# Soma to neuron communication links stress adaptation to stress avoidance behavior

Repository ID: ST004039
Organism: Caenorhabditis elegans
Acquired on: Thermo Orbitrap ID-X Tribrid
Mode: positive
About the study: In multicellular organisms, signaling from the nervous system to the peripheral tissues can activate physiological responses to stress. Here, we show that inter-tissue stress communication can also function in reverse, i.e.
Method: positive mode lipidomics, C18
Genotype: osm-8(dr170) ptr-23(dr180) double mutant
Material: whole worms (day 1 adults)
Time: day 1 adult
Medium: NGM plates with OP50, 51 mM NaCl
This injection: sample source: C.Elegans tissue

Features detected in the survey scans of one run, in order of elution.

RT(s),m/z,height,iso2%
489,736.491,4.2e5,-
489,812.591,2.7e5,-
489,822.527,1.5e5,-
491,786.507,6.0e5,-
491,776.519,6.0e5,-
492,705.554,4.0e5,-
494,408.259,3.3e5,-
494,836.579,2.5e5,-
494,464.285,2.4e5,-
494,393.409,1.6e5,-
494,478.389,1.5e5,-
495,435.381,6.6e5,-
495,888.559,4.9e5,-
495,796.512,3.7e5,-
495,395.388,3.6e5,-
495,678.507,3.2e5,-
495,422.275,1.7e5,-
495,439.414,1.5e5,-
495,385.183,1.4e5,-
497,436.342,7.2e5,-
497,413.266,4.1e5,-
497,348.238,2.5e5,-
497,352.233,2.3e5,-
498,802.535,1.4e6,-
498,823.604,1.3e6,11
498,724.490,2.8e5,-
498,466.301,1.4e5,-
498,506.332,1.4e5,-
498,780.516,1.4e5,-
498,294.191,1.4e5,-
500,364.233,4.4e5,-
500,390.249,3.8e5,-
500,392.264,2.6e5,-
500,432.295,2.3e5,-
500,374.254,2.1e5,-
500,406.280,2.0e5,-
500,290.196,1.8e5,-
500,718.619,1.8e5,-
500,450.306,1.4e5,-
501,790.538,9.6e5,-
501,462.306,2.0e5,-
501,797.544,1.9e5,-
501,678.567,1.9e5,-
501,840.612,1.6e5,-
501,674.475,1.4e5,-
504,480.477,5.2e5,-
506,818.569,1.6e6,15
506,767.613,1.5e5,-
507,752.522,7.6e5,-
507,411.419,5.7e5,-
507,686.475,4.5e5,-
507,447.347,2.8e5,-
507,726.505,2.5e5,-
507,917.673,1.8e5,-
507,483.420,1.6e5,-
507,947.685,1.5e5,-
507,934.554,1.5e5,-
507,1256.842,1.4e5,-
509,814.595,4.5e5,10
509,868.525,2.2e5,-
509,841.558,2.0e5,-
510,830.502,2.3e5,-
512,830.528,2.9e5,-
512,760.549,2.5e5,-
513,362.298,4.3e5,-
515,1398.019,9.8e5,50
515,1348.003,5.1e5,39
515,839.610,3.9e5,-
515,514.483,3.0e5,-
515,902.575,1.7e5,-
515,784.489,1.6e5,-
515,1484.069,1.5e5,57
516,800.591,5.9e5,-
516,1360.003,4.8e5,58
516,1309.988,4.4e5,-
518,724.491,1.5e6,-
518,914.575,5.3e5,15
518,674.475,3.0e5,-
518,836.579,1.7e5,-
519,886.513,6.1e5,24
519,858.482,5.3e5,29
519,408.259,3.8e5,-
519,776.520,3.2e5,-
519,899.509,2.8e5,28
519,812.592,1.7e5,-
521,721.585,2.1e5,-
523,752.520,6.0e5,-
523,352.233,1.9e5,-
523,437.345,1.8e5,-
524,712.491,8.4e5,7
524,838.607,6.7e5,-
524,827.554,6.5e5,-
524,788.591,2.8e5,40
526,780.506,1.9e5,-
527,864.622,1.0e6,21
529,810.552,1.6e5,-
529,1206.324,1.5e5,-
530,793.518,3.5e5,-
530,893.673,2.2e5,-
530,830.511,1.9e5,-
